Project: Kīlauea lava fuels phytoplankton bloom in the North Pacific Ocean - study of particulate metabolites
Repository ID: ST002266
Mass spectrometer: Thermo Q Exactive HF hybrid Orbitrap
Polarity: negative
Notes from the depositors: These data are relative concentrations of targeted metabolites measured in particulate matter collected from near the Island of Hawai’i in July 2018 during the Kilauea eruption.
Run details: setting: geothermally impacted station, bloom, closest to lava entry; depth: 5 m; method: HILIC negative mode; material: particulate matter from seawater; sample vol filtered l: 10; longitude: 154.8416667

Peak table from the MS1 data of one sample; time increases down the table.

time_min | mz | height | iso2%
14.28 | 214.8325 | 1.5e5 | -
14.29 | 272.9246 | 1.2e5 | -
14.29 | 184.9376 | 6.0e4 | -
14.29 | 157.0863 | 5.1e4 | -
14.31 | 190.9183 | 2.6e5 | -
14.31 | 60.9669 | 2.2e5 | -
14.31 | 75.9934 | 1.4e5 | -
14.31 | 174.9405 | 1.3e5 | -
14.31 | 140.9647 | 9.4e4 | -
14.31 | 184.0069 | 7.5e4 | -
14.31 | 134.9809 | 7.3e4 | -
14.31 | 105.9349 | 7.2e4 | -
14.31 | 134.9597 | 5.4e4 | -
14.32 | 83.0240 | 2.3e5 | -
14.34 | 96.9588 | 3.0e5 | -
14.34 | 109.0397 | 2.1e5 | -
14.36 | 367.0364 | 3.2e5 | -
14.36 | 142.9164 | 6.9e4 | -
14.37 | 98.9656 | 3.0e5 | -
14.37 | 87.0076 | 8.7e4 | -
14.37 | 114.9007 | 8.6e4 | -
14.40 | 120.9932 | 2.4e5 | -
14.48 | 428.8098 | 3.4e5 | -
14.51 | 115.0754 | 3.7e5 | -
14.57 | 194.2282 | 3.7e5 | -
14.57 | 139.0062 | 3.3e5 | -
14.57 | 197.9221 | 2.9e5 | -
14.63 | 213.0729 | 3.7e5 | -
14.65 | 334.8350 | 3.3e5 | -
14.65 | 157.1227 | 3.0e5 | -
14.68 | 75.0076 | 3.1e5 | -
14.68 | 214.0807 | 2.9e5 | -
14.74 | 96.9231 | 3.2e5 | -
14.84 | 115.0754 | 3.6e5 | -
14.86 | 238.8798 | 2.7e5 | -
14.86 | 121.0435 | 2.6e5 | -
14.87 | 195.6296 | 2.6e5 | -
14.87 | 194.2284 | 2.3e5 | -
14.89 | 60.9475 | 1.9e5 | -
14.90 | 156.9261 | 2.5e5 | -
